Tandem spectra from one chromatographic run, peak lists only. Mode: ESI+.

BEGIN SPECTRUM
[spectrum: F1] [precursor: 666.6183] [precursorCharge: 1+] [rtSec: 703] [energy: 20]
   Product m/z       Relative
        59.050            999
       117.091            713
       554.338            383
       175.133            345
       610.401            312
       553.335            228
       233.175            194
       115.076            152
       498.278            118
       497.274            116
END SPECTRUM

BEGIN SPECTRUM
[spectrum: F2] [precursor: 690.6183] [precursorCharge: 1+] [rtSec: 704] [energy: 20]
   Product m/z       Relative
        59.050            999
       394.352            725
       129.103            558
       117.091            500
       393.348            378
       175.133            349
       412.360            284
       233.176            214
       411.359            209
        87.045            208
END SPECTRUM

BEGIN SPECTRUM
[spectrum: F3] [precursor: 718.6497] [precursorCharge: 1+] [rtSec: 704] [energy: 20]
   Product m/z       Relative
        59.050            999
       117.091            504
       175.133            304
       115.076            223
       233.175            220
        57.035            172
       157.123            113
        99.081             97
        87.045             95
       101.097             94
END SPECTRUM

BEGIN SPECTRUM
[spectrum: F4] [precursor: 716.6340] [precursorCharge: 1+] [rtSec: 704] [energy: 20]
   Product m/z       Relative
        71.097            999
       101.060            985
        59.050            795
       117.091            498
       175.133            266
       133.086            242
       233.176            194
        89.060            155
       115.076            150
       177.113            137
END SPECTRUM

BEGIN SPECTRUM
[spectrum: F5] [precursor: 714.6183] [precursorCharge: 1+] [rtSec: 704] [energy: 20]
   Product m/z       Relative
        59.050            999
       117.091            563
       175.134            299
       115.076            244
        87.045            188
       146.095            175
       101.060            172
        57.034            168
       482.387            166
        55.044            136
END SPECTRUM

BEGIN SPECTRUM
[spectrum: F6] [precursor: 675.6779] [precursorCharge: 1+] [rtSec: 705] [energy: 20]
   Product m/z       Relative
        59.050            999
       117.091            767
       175.133            407
       379.331            258
       115.087            217
       115.076            213
       233.175            206
        57.035            176
       108.086            101
       101.097             99
END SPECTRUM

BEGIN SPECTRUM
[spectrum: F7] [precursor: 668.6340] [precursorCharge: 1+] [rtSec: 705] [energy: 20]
   Product m/z       Relative
        59.050            999
       117.091            653
       199.133            564
       215.128            366
       175.133            357
       668.632            322
        87.045            248
       115.076            225
        57.034            184
       633.575            181
END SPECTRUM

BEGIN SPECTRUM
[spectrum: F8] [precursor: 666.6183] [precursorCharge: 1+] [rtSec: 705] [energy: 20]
   Product m/z       Relative
        59.050            999
       117.091            668
       610.403            372
       175.133            343
       554.339            340
       553.336            248
       233.175            164
       115.076            120
       497.272            116
        57.035             95
END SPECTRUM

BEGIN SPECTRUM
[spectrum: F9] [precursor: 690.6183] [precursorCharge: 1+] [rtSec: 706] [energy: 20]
   Product m/z       Relative
        59.050            999
       394.351            748
       117.091            541
       393.346            484
       129.102            461
       175.132            402
       412.361            279
       233.175            227
       115.076            220
       411.359            201
END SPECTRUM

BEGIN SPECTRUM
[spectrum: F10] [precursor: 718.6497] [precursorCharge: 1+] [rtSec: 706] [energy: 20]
   Product m/z       Relative
        59.050            999
       117.091            426
       175.133            300
       233.175            237
        57.034            199
       115.076            182
       101.097            110
       108.086            109
        87.045            102
        99.081             87
END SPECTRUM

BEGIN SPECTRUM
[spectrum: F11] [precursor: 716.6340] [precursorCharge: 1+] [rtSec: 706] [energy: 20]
   Product m/z       Relative
       101.060            999
        59.050            768
       117.091            493
       648.562            259
       233.175            220
        89.060            213
       133.086            190
       175.133            172
       177.112            132
       115.075            102
END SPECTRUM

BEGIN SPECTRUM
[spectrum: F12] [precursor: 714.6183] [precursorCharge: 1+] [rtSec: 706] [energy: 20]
   Product m/z       Relative
        71.097            999
        59.050            525
       117.092            251
        71.100            181
        71.093            125
       157.123            118
       115.076            110
       101.061            105
       175.133             89
       233.176             84
END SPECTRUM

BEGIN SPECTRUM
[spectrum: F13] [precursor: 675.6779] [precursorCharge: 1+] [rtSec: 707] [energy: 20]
   Product m/z       Relative
        59.050            999
       117.091            763
       175.133            333
       379.332            277
       115.076            201
       233.176            195
       115.087            160
        57.035            125
       101.097            123
       118.095            115
END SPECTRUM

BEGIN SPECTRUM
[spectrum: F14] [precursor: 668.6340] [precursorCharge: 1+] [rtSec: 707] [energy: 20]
   Product m/z       Relative
        59.050            999
       117.092            524
       175.133            314
       668.626            299
       199.133            293
       233.175            283
       633.583            218
       311.294            183
       215.128            180
        87.045            173
END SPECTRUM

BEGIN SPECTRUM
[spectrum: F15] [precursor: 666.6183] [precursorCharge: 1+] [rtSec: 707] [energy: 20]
   Product m/z       Relative
        59.050            999
       117.092            547
       554.339            425
       610.402            292
       175.133            246
       553.336            222
       233.175            203
       115.076            165
       497.272            133
       609.398            111
END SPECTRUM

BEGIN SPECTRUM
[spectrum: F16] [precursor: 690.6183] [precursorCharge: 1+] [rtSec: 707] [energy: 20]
   Product m/z       Relative
        59.050            999
       394.351            763
       117.092            602
       393.348            492
       129.103            481
       412.362            369
       175.133            298
       411.359            249
       115.076            240
        57.034            187
END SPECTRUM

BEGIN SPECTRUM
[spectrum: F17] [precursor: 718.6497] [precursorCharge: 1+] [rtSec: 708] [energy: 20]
   Product m/z       Relative
        59.050            999
       117.091            491
       175.133            378
       115.076            260
       233.175            260
        57.034            186
        87.045            122
        99.081            113
       184.073             95
       108.086             95
END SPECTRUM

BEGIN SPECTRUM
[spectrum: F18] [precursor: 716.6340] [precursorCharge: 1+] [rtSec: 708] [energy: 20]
   Product m/z       Relative
       101.060            999
        59.050            814
       117.092            533
       133.086            279
       648.563            266
       175.133            265
       233.175            244
        89.060            179
        87.045            160
        73.029            156
END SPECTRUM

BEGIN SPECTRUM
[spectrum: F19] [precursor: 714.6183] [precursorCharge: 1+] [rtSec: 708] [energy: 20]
   Product m/z       Relative
        59.050            999
       117.091            600
       233.175            225
       101.060            216
        57.034            190
       157.122            181
       115.076            173
        99.081            161
       507.073            148
       175.133            133
END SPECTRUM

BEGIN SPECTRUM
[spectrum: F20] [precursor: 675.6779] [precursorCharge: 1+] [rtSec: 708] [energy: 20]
   Product m/z       Relative
        59.050            999
       117.091            771
        71.097            653
       175.133            373
       379.332            290
       115.076            205
       233.175            205
       115.087            158
        57.035            147
        99.081            113
END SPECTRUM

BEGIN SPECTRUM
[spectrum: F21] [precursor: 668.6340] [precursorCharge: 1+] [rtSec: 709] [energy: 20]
   Product m/z       Relative
        59.050            999
       117.091            512
       199.133            502
       668.628            404
       115.076            330
       175.133            256
       233.175            245
       215.128            242
       133.086            230
        87.045            215
END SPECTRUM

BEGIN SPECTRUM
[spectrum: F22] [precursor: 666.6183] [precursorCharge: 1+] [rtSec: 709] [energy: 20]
   Product m/z       Relative
        59.050            999
       117.091            661
       610.400            341
       175.133            317
       554.338            314
       553.337            235
       497.272            159
       498.277            148
       115.076            146
       233.175            133
END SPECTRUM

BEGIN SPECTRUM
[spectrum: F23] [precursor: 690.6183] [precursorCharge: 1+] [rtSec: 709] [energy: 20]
   Product m/z       Relative
        59.050            999
       117.091            617
       394.350            599
       129.102            481
       393.348            436
       175.133            322
       412.361            274
       115.076            238
       411.358            231
       233.175            196
END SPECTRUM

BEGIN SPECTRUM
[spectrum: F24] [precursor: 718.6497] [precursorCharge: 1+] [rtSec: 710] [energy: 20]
   Product m/z       Relative
        59.050            999
       117.091            497
       175.133            320
       233.175            231
       115.076            203
        57.035            202
        87.045            136
       108.086            115
        99.081            106
       101.096            106
END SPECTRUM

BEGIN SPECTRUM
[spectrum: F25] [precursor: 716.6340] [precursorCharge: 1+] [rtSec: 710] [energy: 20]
   Product m/z       Relative
       101.060            999
        59.050            971
       117.092            506
       175.134            303
       233.174            235
       133.086            194
       648.559            187
       115.076            176
        89.061            170
        87.045            135
END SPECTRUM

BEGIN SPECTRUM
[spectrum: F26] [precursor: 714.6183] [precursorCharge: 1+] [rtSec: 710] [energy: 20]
   Product m/z       Relative
        59.050            999
       117.092            501
       175.133            297
       115.076            268
       101.060            263
        57.035            188
       233.175            183
       283.261            148
       689.076            127
       535.615            122
END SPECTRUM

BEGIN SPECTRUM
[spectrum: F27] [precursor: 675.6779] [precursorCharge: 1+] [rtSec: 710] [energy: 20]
   Product m/z       Relative
        59.050            999
       117.091            737
       175.133            310
       379.333            263
       233.175            219
       115.087            178
        57.034            175
       115.076            172
       397.340            118
       291.217             78
END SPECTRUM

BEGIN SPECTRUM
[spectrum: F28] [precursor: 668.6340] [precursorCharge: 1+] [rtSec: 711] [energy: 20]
   Product m/z       Relative
        71.099            999
        59.050            956
        71.094            744
       117.091            518
       199.133            440
       633.581            325
       175.133            306
        57.034            261
        87.045            234
       233.175            204
END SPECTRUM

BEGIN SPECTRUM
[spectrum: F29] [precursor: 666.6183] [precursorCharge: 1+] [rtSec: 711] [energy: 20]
   Product m/z       Relative
        59.050            999
       117.091            575
       554.340            435
       610.400            381
       175.133            309
       553.335            285
       233.175            181
       115.076            174
       497.276            144
       498.276            139
END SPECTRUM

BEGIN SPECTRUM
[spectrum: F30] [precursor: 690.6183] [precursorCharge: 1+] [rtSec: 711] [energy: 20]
   Product m/z       Relative
        59.050            999
       394.351            730
       393.348            578
       117.091            559
       129.102            428
       175.133            391
       412.362            344
       233.175            272
       115.076            261
       171.139            238
END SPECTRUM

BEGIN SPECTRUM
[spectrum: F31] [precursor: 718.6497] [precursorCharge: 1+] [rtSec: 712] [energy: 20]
   Product m/z       Relative
        59.050            999
       117.091            592
       175.133            373
       233.175            280
       115.076            236
        57.034            175
        87.045            142
       101.097            111
       291.217            101
       108.086             98
END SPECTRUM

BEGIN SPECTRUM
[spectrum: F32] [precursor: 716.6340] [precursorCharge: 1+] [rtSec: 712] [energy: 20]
   Product m/z       Relative
       101.060            999
        59.050            723
       117.091            503
       175.133            235
       648.566            220
        89.060            203
       233.175            177
       133.087            168
        87.045            150
       159.103            108
END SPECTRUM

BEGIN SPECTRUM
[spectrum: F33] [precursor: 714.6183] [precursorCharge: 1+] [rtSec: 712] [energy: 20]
   Product m/z       Relative
        59.050            999
       175.134            416
       101.060            407
       117.091            386
       115.076            212
        57.034            183
       101.097            179
       133.086            160
       233.174            159
       498.106            151
END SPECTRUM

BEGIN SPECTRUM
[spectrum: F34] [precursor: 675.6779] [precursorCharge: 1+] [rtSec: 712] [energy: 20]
   Product m/z       Relative
        59.050            999
       117.091            826
       175.133            392
       379.332            240
       233.175            238
       115.076            150
       115.087            140
        57.034            124
        99.081            123
       118.095            116
END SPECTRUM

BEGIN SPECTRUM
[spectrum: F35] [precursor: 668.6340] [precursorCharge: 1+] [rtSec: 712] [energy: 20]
   Product m/z       Relative
        59.050            999
       117.091            458
       633.582            388
       199.133            344
       175.133            341
       339.291            293
       369.336            245
       668.634            221
       233.175            206
       115.076            164
END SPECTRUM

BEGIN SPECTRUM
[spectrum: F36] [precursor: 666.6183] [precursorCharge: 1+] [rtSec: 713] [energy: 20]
   Product m/z       Relative
        59.050            999
       117.091            649
        71.095            521
       554.339            386
       610.401            384
       175.133            329
       553.334            229
       233.176            223
        71.100            199
       497.270            196
END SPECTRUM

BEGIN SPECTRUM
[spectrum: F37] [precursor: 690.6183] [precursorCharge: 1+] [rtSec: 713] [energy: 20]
   Product m/z       Relative
        59.050            999
       394.352            664
       117.091            549
       393.348            500
       175.133            411
       129.103            404
       412.363            354
       115.076            288
       171.138            202
       411.359            187
END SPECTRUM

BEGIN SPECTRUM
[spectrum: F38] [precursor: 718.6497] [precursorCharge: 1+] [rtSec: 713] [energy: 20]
   Product m/z       Relative
        59.050            999
       117.091            534
       175.133            395
       233.175            255
        57.034            232
       115.076            225
       108.087            110
       101.096            110
        87.045            105
        99.081            104
END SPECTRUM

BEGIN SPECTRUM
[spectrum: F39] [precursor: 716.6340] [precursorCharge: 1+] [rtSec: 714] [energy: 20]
   Product m/z       Relative
       101.060            999
        59.050            603
       117.091            481
       648.561            236
       133.086            159
       175.133            143
       233.175            143
        89.061            125
        87.045             90
       101.097             85
END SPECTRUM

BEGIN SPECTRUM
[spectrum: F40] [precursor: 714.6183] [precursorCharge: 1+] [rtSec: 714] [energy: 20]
   Product m/z       Relative
        59.050            999
       117.091            576
       175.134            332
       101.061            286
       115.076            203
        57.034            201
       233.175            172
       133.086            142
        99.081            140
        87.045            128
END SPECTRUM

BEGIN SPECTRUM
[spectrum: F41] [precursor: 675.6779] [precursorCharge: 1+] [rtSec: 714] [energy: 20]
   Product m/z       Relative
        59.050            999
       117.092            762
       175.133            343
       233.175            242
       115.076            195
       379.333            180
       115.087            177
        57.034            165
       118.095            114
       101.097            110
END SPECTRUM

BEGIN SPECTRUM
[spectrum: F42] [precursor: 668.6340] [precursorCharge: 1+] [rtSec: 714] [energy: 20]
   Product m/z       Relative
        59.050            999
       117.091            619
       633.588            543
       199.133            455
       369.336            426
       339.290            319
       233.176            297
        87.045            284
       175.134            270
       668.628            238
END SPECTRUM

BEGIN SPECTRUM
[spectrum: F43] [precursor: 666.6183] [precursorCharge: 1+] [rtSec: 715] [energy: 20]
   Product m/z       Relative
        59.050            999
       117.091            628
       175.133            375
       554.338            371
       610.400            308
       553.335            200
       233.176            188
       497.273            151
       115.076            127
       498.277            109
END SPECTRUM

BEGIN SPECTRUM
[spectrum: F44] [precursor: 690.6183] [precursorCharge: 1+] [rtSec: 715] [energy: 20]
   Product m/z       Relative
        59.050            999
       394.351            658
       393.348            520
       117.091            510
       175.133            471
       129.102            449
       412.363            335
       411.358            264
       233.176            254
       115.076            247
END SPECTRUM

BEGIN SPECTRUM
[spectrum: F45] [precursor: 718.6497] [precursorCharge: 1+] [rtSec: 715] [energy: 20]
   Product m/z       Relative
        59.050            999
       117.091            515
       175.133            363
       233.175            243
       115.076            211
        57.034            210
        87.045            151
       108.086            106
       184.073             90
       577.520             84
END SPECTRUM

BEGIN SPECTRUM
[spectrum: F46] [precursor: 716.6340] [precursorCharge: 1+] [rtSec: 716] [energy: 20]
   Product m/z       Relative
       101.060            999
        59.050            793
       117.091            539
       133.086            306
       175.133            299
       648.557            201
       177.112            160
        57.034            160
        89.060            124
       233.173            122
END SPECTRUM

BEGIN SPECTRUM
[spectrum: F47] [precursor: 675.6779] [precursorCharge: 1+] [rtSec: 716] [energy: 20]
   Product m/z       Relative
        59.050            999
       117.091            650
       175.133            366
       379.332            229
       233.176            201
       115.087            178
       115.076            147
       108.086            124
       397.343            113
        57.034             97
END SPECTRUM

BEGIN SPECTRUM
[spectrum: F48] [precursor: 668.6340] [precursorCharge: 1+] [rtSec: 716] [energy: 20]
   Product m/z       Relative
        59.050            999
       339.290            673
       633.582            662
       117.091            578
       369.339            511
       175.133            476
       199.133            345
       115.076            260
       233.175            229
        87.045            219
END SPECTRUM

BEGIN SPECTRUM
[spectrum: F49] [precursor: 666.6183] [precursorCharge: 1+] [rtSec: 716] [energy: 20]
   Product m/z       Relative
        59.050            999
       117.091            561
       554.338            351
       610.401            326
       175.134            291
       553.332            195
       233.175            154
       115.076            134
       498.275            105
       118.095            101
END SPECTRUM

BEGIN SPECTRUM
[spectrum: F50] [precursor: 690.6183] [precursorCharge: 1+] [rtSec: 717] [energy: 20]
   Product m/z       Relative
        59.050            999
        71.096            879
       394.351            582
       117.091            572
       129.102            491
       393.346            444
       175.133            329
       412.362            316
       411.358            245
       115.076            186
END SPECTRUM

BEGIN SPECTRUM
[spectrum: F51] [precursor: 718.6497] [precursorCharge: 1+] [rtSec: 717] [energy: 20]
   Product m/z       Relative
        59.050            999
       117.091            602
       175.133            363
       233.175            265
       115.076            242
        57.034            184
        87.045            107
       108.086            106
       157.123            103
       101.097            100
END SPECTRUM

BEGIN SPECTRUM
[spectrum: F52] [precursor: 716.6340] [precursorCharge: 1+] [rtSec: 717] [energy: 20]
   Product m/z       Relative
       101.060            999
        59.050            965
       117.092            481
       175.133            259
        89.060            228
       233.174            185
       177.112            171
       133.086            141
       648.558            133
        57.034            120
END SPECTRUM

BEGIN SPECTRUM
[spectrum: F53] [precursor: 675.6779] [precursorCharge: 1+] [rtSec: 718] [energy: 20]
   Product m/z       Relative
        59.050            999
       117.091            597
       175.133            369
       379.333            220
       233.175            187
       115.076            184
        57.035            170
       115.087            132
       118.095             91
       291.216             84
END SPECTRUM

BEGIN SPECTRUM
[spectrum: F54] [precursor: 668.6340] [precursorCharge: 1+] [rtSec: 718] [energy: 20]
   Product m/z       Relative
        59.050            999
       633.581            825
       199.133            709
       369.337            677
       339.290            566
       117.091            561
       175.133            296
       668.627            258
       233.175            223
       215.127            210
END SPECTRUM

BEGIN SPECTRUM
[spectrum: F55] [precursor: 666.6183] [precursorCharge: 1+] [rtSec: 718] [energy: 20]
   Product m/z       Relative
        59.050            999
       117.091            742
       554.338            411
       175.133            379
       610.401            334
       553.337            247
       115.076            189
       233.175            158
       497.271            151
       609.395            104
END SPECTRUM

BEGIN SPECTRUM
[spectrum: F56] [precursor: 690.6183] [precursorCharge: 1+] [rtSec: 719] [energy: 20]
   Product m/z       Relative
        59.050            999
       394.352            782
       117.091            621
       393.348            453
       129.102            441
       233.175            337
       175.133            320
       412.364            306
       411.359            276
       171.139            207
END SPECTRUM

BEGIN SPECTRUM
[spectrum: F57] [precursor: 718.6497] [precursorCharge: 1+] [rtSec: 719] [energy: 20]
   Product m/z       Relative
        59.050            999
       117.091            528
       175.133            353
       233.175            257
        71.099            255
        57.034            186
       115.076            164
        71.094            154
       101.097            132
        87.045            119
END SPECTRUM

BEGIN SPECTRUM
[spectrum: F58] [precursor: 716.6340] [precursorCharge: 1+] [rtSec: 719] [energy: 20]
   Product m/z       Relative
       101.060            999
        59.050            787
       117.091            590
       133.086            250
       175.133            230
       233.175            202
        87.045            138
        89.060            134
       575.508            132
       177.112            129
END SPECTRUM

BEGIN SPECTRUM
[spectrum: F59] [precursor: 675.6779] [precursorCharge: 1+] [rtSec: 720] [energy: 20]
   Product m/z       Relative
        59.050            999
       117.091            662
       175.133            307
       379.331            246
       233.175            219
       115.076            182
       115.087            165
        57.035            118
       118.095            105
       101.097             81
END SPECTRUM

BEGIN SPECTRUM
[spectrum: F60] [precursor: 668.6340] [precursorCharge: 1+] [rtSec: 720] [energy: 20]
   Product m/z       Relative
        59.050            999
       633.581            634
       369.338            595
       339.289            569
       117.091            549
       199.133            383
       175.133            266
       215.129            263
       668.629            221
       115.076            186
END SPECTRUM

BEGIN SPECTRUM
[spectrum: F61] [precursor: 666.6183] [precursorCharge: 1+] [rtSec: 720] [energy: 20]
   Product m/z       Relative
        59.050            999
       117.091            585
       175.133            363
       554.338            351
       610.400            340
       553.337            244
       233.175            143
       498.274            135
       115.076            111
       497.272            111
END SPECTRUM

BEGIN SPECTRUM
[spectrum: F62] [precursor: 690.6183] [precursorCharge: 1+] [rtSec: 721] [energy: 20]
   Product m/z       Relative
        59.050            999
       117.091            645
       394.352            584
       393.348            527
       129.103            433
       490.395            389
       175.133            310
       412.362            277
       233.175            252
       411.359            235
END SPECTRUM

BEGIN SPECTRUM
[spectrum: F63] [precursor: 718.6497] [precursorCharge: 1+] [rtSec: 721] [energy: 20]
   Product m/z       Relative
        59.050            999
       117.092            511
       175.133            293
       115.076            215
        57.035            201
       233.175            197
        99.081            118
       101.097            110
       577.518             93
        87.045             93
END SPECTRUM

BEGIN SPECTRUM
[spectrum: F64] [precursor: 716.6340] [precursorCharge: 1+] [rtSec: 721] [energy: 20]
   Product m/z       Relative
       101.060            999
        59.050            724
        71.095            716
       117.091            438
        71.100            230
       175.133            193
       233.176            164
        71.102            162
       133.086            159
        89.060            133
END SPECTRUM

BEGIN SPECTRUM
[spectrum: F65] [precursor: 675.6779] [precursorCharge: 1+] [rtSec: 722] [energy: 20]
   Product m/z       Relative
        59.050            999
       117.091            632
       175.133            388
       379.331            218
       233.175            209
       115.076            175
       115.087            152
        57.034            149
        99.081             90
        87.044             88
END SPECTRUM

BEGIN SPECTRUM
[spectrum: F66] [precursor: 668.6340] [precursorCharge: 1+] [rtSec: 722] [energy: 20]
   Product m/z       Relative
        59.050            999
       633.583            721
       369.336            451
       339.290            406
       117.092            402
       175.133            340
       199.133            324
       215.128            220
       115.076            185
        57.035            158
END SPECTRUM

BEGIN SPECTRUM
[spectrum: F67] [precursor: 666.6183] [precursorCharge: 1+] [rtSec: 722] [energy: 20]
   Product m/z       Relative
        59.050            999
       117.091            785
       610.399            341
       554.341            312
       175.134            281
       233.175            204
       553.335            143
       497.271            141
       115.076            139
        57.035            100
END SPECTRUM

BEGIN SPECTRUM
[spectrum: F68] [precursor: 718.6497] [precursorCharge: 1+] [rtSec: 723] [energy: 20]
   Product m/z       Relative
        59.050            999
       117.091            557
       175.133            349
       233.175            271
       115.076            248
        57.034            173
        87.045            132
       108.086            107
       577.522            106
       184.074            101
END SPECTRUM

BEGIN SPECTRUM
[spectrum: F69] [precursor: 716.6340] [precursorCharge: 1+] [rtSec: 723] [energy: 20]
   Product m/z       Relative
       101.060            999
        59.050            757
       117.091            443
       175.133            252
       133.086            179
       233.174            143
        89.061            136
       177.113            126
       115.076            122
        87.045            120
END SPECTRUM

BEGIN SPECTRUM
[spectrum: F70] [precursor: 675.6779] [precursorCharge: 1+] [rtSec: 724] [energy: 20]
   Product m/z       Relative
        59.050            999
       117.091            693
       175.133            322
       233.175            247
       379.331            231
       115.076            209
       115.087            191
        57.035            154
       397.341            122
       118.094            102
END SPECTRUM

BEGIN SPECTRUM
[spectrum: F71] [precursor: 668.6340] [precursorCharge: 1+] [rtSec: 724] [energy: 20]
   Product m/z       Relative
        59.050            999
       633.584            848
       117.091            687
       199.133            483
       369.337            421
       339.291            403
       175.133            393
       215.129            239
       115.076            221
       233.175            203
END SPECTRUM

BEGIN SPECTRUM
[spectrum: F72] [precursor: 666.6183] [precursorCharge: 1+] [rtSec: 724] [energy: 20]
   Product m/z       Relative
        59.050            999
       117.091            768
       610.403            346
       554.338            338
       175.133            319
       553.331            225
       233.175            186
       115.076            168
       498.276            149
       497.272            111
END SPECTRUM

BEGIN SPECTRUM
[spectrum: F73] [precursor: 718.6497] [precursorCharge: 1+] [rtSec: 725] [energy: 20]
   Product m/z       Relative
        59.050            999
       117.091            509
       175.133            318
       233.175            273
       115.076            181
        57.034            163
        87.045            126
       101.097            120
       291.217            108
        99.081            104
END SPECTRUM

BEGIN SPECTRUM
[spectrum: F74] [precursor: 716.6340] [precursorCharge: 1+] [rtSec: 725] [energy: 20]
   Product m/z       Relative
       101.060            999
        59.050            821
       117.091            599
       133.086            288
       175.133            288
        89.060            199
       233.175            175
       575.507            167
        87.045            125
       177.113            116
END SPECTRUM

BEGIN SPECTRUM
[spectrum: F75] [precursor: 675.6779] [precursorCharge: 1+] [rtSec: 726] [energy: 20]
   Product m/z       Relative
        59.050            999
        71.098            676
       117.091            642
       175.133            324
       379.333            252
       233.175            251
       115.087            189
        57.034            164
       115.076            145
        71.101            111
END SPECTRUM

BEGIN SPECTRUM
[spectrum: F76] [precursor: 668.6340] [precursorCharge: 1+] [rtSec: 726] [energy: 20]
   Product m/z       Relative
        59.050            999
       117.092            536
       199.134            520
       633.582            499
       175.133            348
       339.290            324
       233.175            269
       369.338            252
        87.045            242
       115.076            211
END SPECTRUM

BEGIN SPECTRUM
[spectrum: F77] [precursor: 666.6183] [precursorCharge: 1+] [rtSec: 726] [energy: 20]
   Product m/z       Relative
        59.050            999
       117.091            593
       610.401            349
       554.338            348
       175.133            334
       553.333            224
       233.175            192
       115.076            145
        57.034            117
       498.274            107
END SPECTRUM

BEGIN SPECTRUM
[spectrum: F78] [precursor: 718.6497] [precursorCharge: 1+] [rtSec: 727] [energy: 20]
   Product m/z       Relative
        59.050            999
       117.091            505
       175.133            321
       233.175            211
       115.076            180
        57.034            172
        99.081             99
        87.045             98
       291.217             93
       101.097             89
END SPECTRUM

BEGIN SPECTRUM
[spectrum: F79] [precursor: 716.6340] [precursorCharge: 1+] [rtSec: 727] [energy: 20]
   Product m/z       Relative
       101.060            999
        59.050            694
       117.092            354
       175.133            274
       233.176            180
       177.113            145
       133.086            129
       101.097            109
        89.060            106
        87.045            104
END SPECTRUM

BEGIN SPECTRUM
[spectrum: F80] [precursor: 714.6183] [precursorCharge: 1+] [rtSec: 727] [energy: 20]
   Product m/z       Relative
        59.050            999
       117.091            921
       101.060            399
       175.133            391
       233.175            240
       115.076            212
       647.513            210
       551.501            177
       339.942            175
       610.084            161
END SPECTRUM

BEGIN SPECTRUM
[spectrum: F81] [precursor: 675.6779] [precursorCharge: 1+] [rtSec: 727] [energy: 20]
   Product m/z       Relative
        59.050            999
       117.091            711
       175.133            306
       379.332            232
       115.087            191
       233.175            188
       115.076            180
        57.035            159
       397.343            101
       101.097             93
END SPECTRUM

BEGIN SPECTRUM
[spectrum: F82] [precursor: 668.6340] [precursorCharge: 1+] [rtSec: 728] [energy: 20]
   Product m/z       Relative
        71.096            999
        59.050            634
       199.133            331
       117.091            263
       215.129            206
        71.100            176
       633.584            175
       339.291            168
       283.264            166
       175.133            164
END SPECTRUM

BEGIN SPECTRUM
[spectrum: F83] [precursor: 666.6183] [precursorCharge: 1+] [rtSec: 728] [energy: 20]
   Product m/z       Relative
        59.050            999
       117.091            625
       610.401            347
       554.337            314
       175.133            259
       553.335            248
       233.175            155
       115.076            125
        57.034            124
       609.400            112
END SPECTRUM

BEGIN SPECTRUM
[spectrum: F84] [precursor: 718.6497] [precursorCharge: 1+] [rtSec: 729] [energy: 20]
   Product m/z       Relative
        59.050            999
       117.092            626
       175.133            380
       233.175            268
       115.076            212
        57.035            178
       101.097            143
        87.045            127
        99.081            118
       291.218            100
END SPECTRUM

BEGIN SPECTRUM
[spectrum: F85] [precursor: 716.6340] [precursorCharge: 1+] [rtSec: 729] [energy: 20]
   Product m/z       Relative
       101.060            999
        59.050            745
       117.091            397
       233.175            258
       175.133            258
       516.413            218
       133.086            183
       115.076            143
        89.061            131
        87.045            118
END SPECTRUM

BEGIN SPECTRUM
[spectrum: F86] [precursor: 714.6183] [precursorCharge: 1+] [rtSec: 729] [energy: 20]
   Product m/z       Relative
        59.050            999
       117.092            618
       175.133            395
       101.060            326
       233.176            312
        57.035            254
       157.123            217
       441.324            204
       115.076            183
        87.045            183
END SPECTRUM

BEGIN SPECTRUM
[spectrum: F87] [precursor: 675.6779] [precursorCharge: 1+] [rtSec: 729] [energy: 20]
   Product m/z       Relative
        59.050            999
       117.091            806
       175.133            322
       379.332            235
       233.176            209
       115.087            192
       115.076            179
       118.095            155
        57.034            145
        60.054            102
END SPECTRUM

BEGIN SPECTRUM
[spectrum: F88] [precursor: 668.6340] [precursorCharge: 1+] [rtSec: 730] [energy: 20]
   Product m/z       Relative
        59.050            999
       117.091            581
       199.133            489
       175.133            316
       215.128            302
       233.174            263
       115.075            255
       633.582            238
        87.045            178
       369.338            174
END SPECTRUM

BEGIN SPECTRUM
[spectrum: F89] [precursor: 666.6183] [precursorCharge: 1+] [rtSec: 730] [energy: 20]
   Product m/z       Relative
        59.050            999
        71.098            587
       117.091            579
       175.133            309
       610.402            286
       554.339            263
       233.174            197
       115.076            162
       553.336            143
       498.277            121
END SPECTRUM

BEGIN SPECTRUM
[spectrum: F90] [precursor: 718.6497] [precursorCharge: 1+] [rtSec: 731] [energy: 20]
   Product m/z       Relative
        59.050            999
       117.091            567
       175.133            293
       233.174            275
        57.034            247
       115.076            187
        87.045            117
       108.086            109
       101.097            108
        99.081            106
END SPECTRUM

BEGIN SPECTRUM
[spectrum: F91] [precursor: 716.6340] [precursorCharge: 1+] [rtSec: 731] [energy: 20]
   Product m/z       Relative
       101.060            999
        59.050            649
       516.410            409
       117.091            407
       494.429            242
       175.133            221
       462.364            193
       515.408            175
       133.086            170
       233.175            164
END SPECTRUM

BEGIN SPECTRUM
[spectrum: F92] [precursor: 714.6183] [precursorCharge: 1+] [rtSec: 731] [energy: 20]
   Product m/z       Relative
        59.050            999
       117.092            525
       175.133            320
       101.060            297
       233.176            256
        87.045            170
        57.035            162
       115.075            147
       185.029            144
       157.123            137
END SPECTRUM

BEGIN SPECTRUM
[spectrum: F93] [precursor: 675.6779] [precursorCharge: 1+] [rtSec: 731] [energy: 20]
   Product m/z       Relative
        59.050            999
       117.091            858
       175.133            425
       233.175            258
       379.333            225
       115.076            211
       115.087            201
        57.035            146
       101.097            121
       397.342             95
END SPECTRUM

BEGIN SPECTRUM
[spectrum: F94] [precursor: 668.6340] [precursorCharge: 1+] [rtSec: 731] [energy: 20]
   Product m/z       Relative
        59.050            999
       117.091            708
       199.133            478
       633.581            367
       175.133            313
       233.175            290
        57.035            261
       215.128            253
        87.045            251
       115.075            228
END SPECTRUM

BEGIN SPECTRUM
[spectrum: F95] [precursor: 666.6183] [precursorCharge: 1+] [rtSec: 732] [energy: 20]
   Product m/z       Relative
        59.050            999
       117.091            695
       610.403            398
       175.133            386
       554.342            335
       553.337            186
       233.175            164
       609.397            148
       497.272            137
       115.076             97
END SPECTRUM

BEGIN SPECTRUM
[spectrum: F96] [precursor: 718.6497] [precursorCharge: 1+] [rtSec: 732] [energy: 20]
   Product m/z       Relative
        59.050            999
       117.091            581
       175.133            385
       233.175            345
       115.076            237
        57.035            230
       291.217            117
        99.081            112
       108.086            100
       166.128             96
END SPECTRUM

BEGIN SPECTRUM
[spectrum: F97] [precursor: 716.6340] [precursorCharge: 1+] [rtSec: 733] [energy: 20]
   Product m/z       Relative
       101.060            999
       516.411            882
        59.050            704
       117.091            510
       494.429            414
       515.407            349
       175.133            270
       462.364            232
       233.175            189
       133.086            151
END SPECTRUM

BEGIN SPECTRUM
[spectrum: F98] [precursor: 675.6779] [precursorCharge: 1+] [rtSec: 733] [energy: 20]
   Product m/z       Relative
        59.050            999
       117.091            685
       175.133            380
       379.333            253
       233.175            230
       115.087            196
        57.035            163
       115.076            158
        87.045             92
       108.086             90
END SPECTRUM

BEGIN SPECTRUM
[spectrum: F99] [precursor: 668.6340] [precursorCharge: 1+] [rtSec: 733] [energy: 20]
   Product m/z       Relative
        59.050            999
       117.091            463
       199.133            410
       233.175            242
       175.133            234
       633.580            206
        57.034            189
       115.075            181
       215.129            174
       311.296            149
END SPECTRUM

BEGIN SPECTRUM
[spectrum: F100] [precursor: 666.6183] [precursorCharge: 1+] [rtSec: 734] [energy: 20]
   Product m/z       Relative
        59.050            999
       117.091            895
       610.400            412
       175.133            368
       554.341            336
       115.076            190
       553.338            175
       233.175            174
       118.095            156
        57.035            136
END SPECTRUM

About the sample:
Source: Homo sapiens
Acquired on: Thermo Q Exactive Plus Orbitrap
Clinical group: obese
Material: adipose tissue
Run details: depot location: Subcutaneous
Project: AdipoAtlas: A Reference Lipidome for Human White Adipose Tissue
